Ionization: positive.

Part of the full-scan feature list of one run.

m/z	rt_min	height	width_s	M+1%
638.651	17.52	5.6e1	4	-
633.607	17.52	5.1e1	7	-
591.576	17.52	4.9e1	10	-
692.716	17.52	3.2e1	6	-
511.512	17.52	2.1e1	8	-
217.111	17.52	2.0e1	3	-
596.615	17.53	5.9e1	19	-
568.591	17.53	5.3e1	8	-
664.674	17.53	4.6e1	6	-
536.523	17.53	3.9e1	4	-
720.707	17.53	3.3e1	8	-
569.589	17.53	3.2e1	5	-
549.527	17.53	2.9e1	3	-
597.631	17.53	2.8e1	8	-
717.640	17.53	1.8e1	6	-
492.473	17.53	1.6e1	6	-
443.346	17.53	1.5e1	4	-
550.536	17.54	4.5e1	17	-
661.646	17.54	4.4e1	8	-
585.516	17.54	2.3e1	11	-
532.492	17.54	1.7e1	6	-
567.568	17.55	3.9e1	14	-
614.570	17.55	3.6e1	2	-
617.582	17.55	3.4e1	8	-
603.570	17.55	3.3e1	3	-
675.653	17.55	2.9e1	4	-
510.508	17.55	2.7e1	7	-
586.541	17.55	2.7e1	4	-
535.508	17.55	2.6e1	3	-
589.551	17.55	3.8e1	4	-
573.533	17.55	3.3e1	4	-
649.647	17.55	3.0e1	3	-
561.530	17.55	2.6e1	5	-
646.622	17.56	5.9e1	8	-
658.625	17.56	4.9e1	15	-
664.682	17.56	4.8e1	6	-
562.542	17.56	4.8e1	8	-
182.196	17.56	4.3e1	19	-
645.621	17.56	3.8e1	4	-
716.703	17.56	3.1e1	11	-
549.518	17.56	2.7e1	4	-
520.498	17.56	2.7e1	12	-
748.800	17.56	1.1e1	5	-
552.550	17.57	5.7e1	3	-
580.579	17.57	5.4e1	5	-
662.652	17.57	5.3e1	8	-
623.610	17.57	4.6e1	4	-
539.535	17.57	3.3e1	5	-
498.503	17.57	1.9e1	6	-
112.116	17.57	1.4e1	6	-
393.317	17.57	1.3e1	5	-
676.670	17.58	5.0e1	7	-
637.650	17.58	3.2e1	5	-
547.505	17.58	1.9e1	4	-
583.595	17.58	1.8e1	3	-
170.100	17.58	1.4e1	3	-
331.215	17.58	9.1e0	4	-
557.602	17.58	9.1e0	6	-
672.650	17.59	3.5e1	8	-
136.027	17.59	1.1e1	6	-
105.960	17.60	4.6e1	8	-
560.522	17.60	4.3e1	3	-
526.543	17.60	3.1e1	3	-
601.546	17.60	2.5e1	4	-
183.200	17.60	1.0e1	5	-
630.597	17.61	4.5e1	6	-
413.289	17.61	3.2e1	4	-
484.492	17.61	1.1e1	4	-
565.556	17.62	3.2e1	5	-
677.686	17.62	2.4e1	3	-
660.643	17.63	5.0e1	13	-
656.611	17.63	3.4e1	9	-
157.091	17.63	9.1e0	9	-
634.888	17.64	5.3e1	10	-
649.657	17.64	5.1e1	9	-
694.681	17.64	4.3e1	6	-
548.529	17.64	4.3e1	16	-
742.709	17.64	2.3e1	9	-
553.545	17.65	3.6e1	4	-
469.935	17.65	3.6e1	6	-
732.702	17.65	2.6e1	4	-
102.096	17.65	2.4e1	7	-
401.940	17.65	2.4e1	3	-
671.635	17.65	2.4e1	3	-
506.478	17.65	2.4e1	4	-
530.848	17.65	2.1e1	5	-
443.344	17.65	1.7e1	9	-
576.551	17.66	4.9e1	6	-
613.534	17.66	2.0e1	3	-
938.770	17.66	1.9e1	8	-
659.624	17.66	3.3e1	13	-
802.809	17.66	3.2e1	11	-
605.908	17.66	2.8e1	6	-
828.809	17.66	1.5e1	5	-
713.675	17.66	1.2e1	3	-
932.771	17.66	1.0e1	4	-
579.572	17.67	4.3e1	9	-
581.576	17.67	4.2e1	4	-
591.566	17.67	4.1e1	5	-
702.680	17.67	4.1e1	5	-
688.664	17.67	3.9e1	7	-
565.544	17.67	3.8e1	4	-
534.512	17.67	3.5e1	7	-
537.923	17.67	2.9e1	5	-
841.786	17.67	2.0e1	4	-
554.571	17.68	5.4e1	13	-
638.650	17.68	5.2e1	4	-
619.593	17.68	4.8e1	4	-
553.556	17.68	3.4e1	15	-
643.605	17.68	2.9e1	6	-
525.525	17.68	2.6e1	4	-
673.886	17.68	2.5e1	4	-
704.697	17.69	4.2e1	7	-
569.486	17.69	1.7e1	2	-
536.529	17.70	4.0e1	9	-
672.640	17.70	3.8e1	5	-
671.625	17.70	3.4e1	5	-
700.681	17.70	3.2e1	5	-
563.544	17.70	2.9e1	3	-
610.620	17.71	5.7e1	5	-
692.689	17.71	5.1e1	9	-
635.634	17.71	4.6e1	6	-
587.517	17.71	4.4e1	8	-
688.679	17.71	4.2e1	20	-
621.614	17.71	3.8e1	5	-
573.516	17.71	3.6e1	7	-
609.474	17.71	3.3e1	6	-
129.994	17.71	3.1e1	25	-
533.486	17.71	2.2e1	7	-
566.565	17.72	5.8e1	5	-
552.561	17.72	5.0e1	7	-
603.570	17.72	4.9e1	4	-
645.612	17.72	3.9e1	3	-
600.551	17.72	3.5e1	3	-
657.618	17.72	3.4e1	13	-
687.656	17.72	2.7e1	3	-
746.746	17.72	2.3e1	4	-
487.384	17.72	1.5e1	2	-
646.637	17.72	5.5e1	7	-
644.615	17.72	4.9e1	7	-
603.563	17.72	4.5e1	7	-
551.542	17.72	4.0e1	5	-
561.520	17.72	3.0e1	5	-
714.676	17.72	2.8e1	7	-
331.222	17.72	1.4e1	3	-
615.574	17.73	3.5e1	9	-
629.586	17.73	3.2e1	5	-
510.508	17.73	2.5e1	4	-
945.811	17.73	1.5e1	8	-
596.611	17.74	5.9e1	5	-
660.635	17.74	5.6e1	7	-
577.558	17.74	3.9e1	3	-
524.523	17.74	3.5e1	10	-
575.541	17.74	3.4e1	5	-
534.514	17.74	3.4e1	4	-
522.509	17.74	3.1e1	3	-
560.523	17.74	2.9e1	7	-
406.338	17.74	1.6e1	5	-
661.640	17.75	5.4e1	10	-
607.602	17.75	5.4e1	8	-
617.571	17.75	4.2e1	5	-
599.541	17.75	2.9e1	4	-
339.359	17.75	1.6e1	4	-
666.682	17.76	4.9e1	7	-
700.664	17.76	4.1e1	5	-
526.534	17.76	3.9e1	3	-
574.537	17.76	3.7e1	3	-
661.651	17.76	3.2e1	5	-
639.564	17.76	3.0e1	4	-
401.950	17.76	2.2e1	5	-
758.758	17.76	1.9e1	6	-
250.193	17.76	1.2e1	4	-
604.578	17.77	5.6e1	5	-
602.566	17.77	4.2e1	5	-
656.614	17.77	3.7e1	6	-
627.570	17.77	3.3e1	13	-
539.543	17.77	3.1e1	7	-
702.694	17.77	2.9e1	3	-
648.652	17.77	5.3e1	4	-
552.551	17.77	5.3e1	3	-
568.593	17.77	4.7e1	7	-
616.592	17.77	4.1e1	5	-
641.582	17.77	3.8e1	3	-
587.530	17.77	3.6e1	3	-
714.690	17.77	2.8e1	4	-
715.676	17.77	2.1e1	3	-
630.603	17.78	5.0e1	7	-
649.643	17.78	4.5e1	4	-
273.178	17.78	4.3e1	13	-
680.685	17.78	4.0e1	3	-
577.547	17.78	3.9e1	2	-
668.638	17.78	3.1e1	3	-
523.500	17.78	2.9e1	4	-
477.419	17.78	1.3e1	4	-
105.959	17.79	5.5e1	5	-
542.583	17.79	2.3e1	3	-
625.672	17.81	2.5e1	4	-
137.970	17.82	3.9e1	3	-
251.887	17.83	3.4e1	3	-
403.812	17.83	1.7e1	4	-
370.840	17.83	4.1e1	5	-
479.725	17.83	2.0e1	5	-
313.822	17.87	3.8e1	5	-
341.815	17.87	3.0e1	4	-
214.898	17.87	2.7e1	3	-
212.889	17.87	1.5e1	6	-
102.019	17.87	1.1e1	3	-
294.877	17.88	2.7e1	4	-
558.689	17.88	1.7e1	4	-
358.820	17.89	3.4e1	4	-
124.961	17.89	1.5e1	6	-
294.870	17.90	2.6e1	5	-
126.969	17.91	2.6e1	4	-
122.965	17.91	9.9e0	9	-
110.524	17.92	3.8e1	11	-
140.966	17.92	3.6e1	4	-
180.998	17.92	2.4e1	7	-
163.997	17.93	2.2e1	5	-
109.026	17.94	1.9e1	11	-
141.004	17.94	1.9e1	4	-
492.731	17.94	1.1e1	6	-
169.983	17.94	5.5e1	10	-
259.895	17.94	4.3e1	4	-
300.909	17.95	2.2e1	4	-
144.990	17.96	3.3e1	11	-
183.997	17.96	3.0e1	6	-
117.938	17.96	1.3e1	4	-
148.972	17.96	1.2e1	3	-
103.964	17.96	1.0e1	5	-
453.790	17.97	5.9e1	5	-
264.880	17.97	1.3e1	6	-
109.972	17.97	1.0e1	4	-
108.967	17.97	8.2e0	8	-
143.970	17.98	4.9e1	4	-
112.023	17.98	3.0e1	3	-
137.988	17.98	2.8e1	5	-
597.665	17.98	2.1e1	5	-
102.093	17.98	1.4e1	4	-
125.966	17.98	1.3e1	4	-
136.464	17.98	1.3e1	5	-
131.976	17.99	2.1e1	6	-
148.480	17.99	1.6e1	4	-
102.509	17.99	8.1e0	2	-
275.896	17.99	4.8e1	3	-
260.884	17.99	3.6e1	6	-
480.729	18.00	3.4e1	4	-
199.996	18.00	1.7e1	6	-
112.962	18.01	4.2e1	5	-
409.797	18.01	1.8e1	4	-
131.934	18.01	1.8e1	5	-
410.800	18.01	1.2e1	4	-
275.903	18.03	5.2e1	4	-
115.974	18.03	3.8e1	5	-
100.516	18.03	1.5e1	4	-
206.433	18.03	9.0e0	6	-
172.000	18.04	4.1e1	14	-
318.800	18.04	3.4e1	6	-
158.010	18.04	1.6e1	6	-
137.993	18.04	1.3e1	4	-
151.962	18.04	1.1e1	5	-
125.475	18.04	1.1e1	2	-
176.977	18.04	1.0e1	5	-
160.977	18.04	8.1e0	6	-
509.730	18.05	2.7e1	5	-
305.908	18.05	2.3e1	6	-
127.459	18.06	1.5e1	9	-
112.965	18.07	3.6e1	9	-
494.835	18.07	1.4e1	5	-
334.797	18.08	1.5e1	8	-
100.511	18.08	1.4e1	5	-
165.989	18.08	8.7e0	4	-
304.892	18.09	3.0e1	3	-
112.023	18.09	2.1e1	6	-
262.872	18.09	2.0e1	3	-
102.097	18.09	1.7e1	8	-
238.375	18.09	1.4e1	10	-
295.903	18.09	1.1e1	6	-
285.902	18.10	2.6e1	3	-
365.807	18.10	1.2e1	5	-
507.729	18.10	1.1e1	10	-
153.954	18.10	9.7e0	4	-
259.898	18.10	4.9e1	8	-
117.939	18.10	2.2e1	7	-
201.016	18.11	5.4e1	8	-
453.784	18.11	3.5e1	7	-
512.829	18.12	1.9e1	7	-
217.864	18.12	1.6e1	5	-
165.454	18.12	1.2e1	11	-
414.755	18.13	1.7e1	7	-
143.966	18.14	4.9e1	11	-
157.981	18.14	8.6e0	6	-
124.964	18.16	1.1e1	3	-
141.004	18.16	1.5e1	6	-
185.923	18.16	1.3e1	5	-
108.968	18.16	1.2e1	4	-
126.973	18.17	1.8e1	7	-
151.959	18.17	1.1e1	3	-
140.966	18.18	2.0e1	5	-
144.992	18.18	1.3e1	4	-
111.022	18.19	3.8e1	6	-
241.901	18.20	2.3e1	6	-
303.892	18.20	2.0e1	3	-
100.513	18.20	1.9e1	6	-
263.872	18.21	3.0e1	9	-
275.898	18.21	1.8e1	8	-
155.967	18.21	8.1e0	5	-
481.736	18.22	8.1e0	5	-
512.824	18.23	1.2e1	4	-
217.863	18.23	1.0e1	6	-
143.969	18.25	4.5e1	6	-
126.982	18.28	8.8e0	4	-
193.924	18.29	1.9e1	4	-
118.946	18.31	2.1e1	7	-
110.022	18.32	2.3e1	4	-
304.895	18.32	1.5e1	4	-
153.958	18.32	9.1e0	5	-
145.965	18.32	2.2e1	5	-
102.096	18.32	2.0e1	10	-
100.937	18.32	1.0e1	5	-
100.941	18.34	9.0e0	4	-
408.796	18.35	3.5e1	7	-
145.935	18.35	2.6e1	7	-
149.958	18.35	1.1e1	5	-
128.958	18.36	4.8e1	20	-
110.024	18.36	1.1e1	3	-
156.012	18.37	1.1e1	4	-
142.968	18.39	5.1e1	8	-
143.964	18.40	3.7e1	6	-
156.974	18.42	1.1e1	4	-
186.967	18.43	3.2e1	8	-
117.941	18.43	1.9e1	6	-
146.943	18.43	1.2e1	7	-
143.968	18.44	3.8e1	4	-
159.977	18.44	3.6e1	14	-
111.973	18.47	2.2e1	7	-
149.959	18.47	1.1e1	8	-
363.793	18.48	1.2e1	4	-
145.944	18.48	3.3e1	4	-
241.905	18.48	1.0e1	4	-
143.966	18.50	4.6e1	20	-
114.975	18.50	2.0e1	10	-
137.973	18.50	9.1e0	4	-
193.934	18.51	1.5e1	3	-
112.961	18.54	1.3e1	4	-
107.951	18.54	1.0e1	4	-
142.964	18.54	4.6e1	5	-
186.969	18.54	2.7e1	4	-
102.096	18.54	2.1e1	5	-
287.900	18.54	1.4e1	6	-
118.946	18.56	4.3e1	13	-
146.947	18.56	1.6e1	5	-
139.968	18.57	4.0e1	11	-
145.965	18.58	2.0e1	4	-
246.871	18.59	2.9e1	4	-
186.967	18.59	2.1e1	8	-
201.016	18.61	1.7e1	6	-
139.972	18.62	4.6e1	7	-
143.962	18.64	3.5e1	6	-
102.098	18.64	1.2e1	7	-
158.969	18.67	5.6e1	11	-
102.094	18.68	1.5e1	13	-
111.972	18.68	1.1e1	5	-
235.879	18.69	1.3e1	7	-
193.934	18.70	1.1e1	6	-
114.969	18.71	1.6e1	5	-
140.963	18.71	8.1e0	2	-
117.940	18.73	3.3e1	29	-
304.893	18.75	8.1e0	3	-
118.949	18.76	5.7e1	27	-
185.992	18.76	1.6e1	9	-
140.967	18.78	1.2e1	3	-
128.956	18.79	2.9e1	36	-
111.968	18.79	8.1e0	4	-
145.939	18.81	3.5e1	5	-
178.000	18.81	8.1e0	6	-
158.970	18.82	5.3e1	16	-
142.971	18.82	3.5e1	13	-
258.895	18.83	2.6e1	7	-
146.949	18.84	1.8e1	9	-
142.964	18.85	2.5e1	4	-
146.942	18.85	2.0e1	14	-
159.978	18.85	1.8e1	5	-
107.958	18.85	1.4e1	7	-
143.965	18.86	3.1e1	2	-
186.961	18.87	2.0e1	4	-
114.967	18.88	9.1e0	3	-
101.968	18.88	8.1e0	4	-
145.961	18.89	2.3e1	5	-
102.098	18.89	1.6e1	9	-
160.992	18.92	1.6e1	4	-
184.983	18.94	1.2e1	6	-
145.933	18.96	1.9e1	5	-
159.973	18.97	2.0e1	4	-
142.971	18.98	2.5e1	7	-
145.964	18.98	1.9e1	4	-
258.891	18.99	1.7e1	5	-
102.094	18.99	1.7e1	7	-
235.874	18.99	8.1e0	5	-
201.020	19.00	1.2e1	4	-
107.955	19.04	1.3e1	8	-
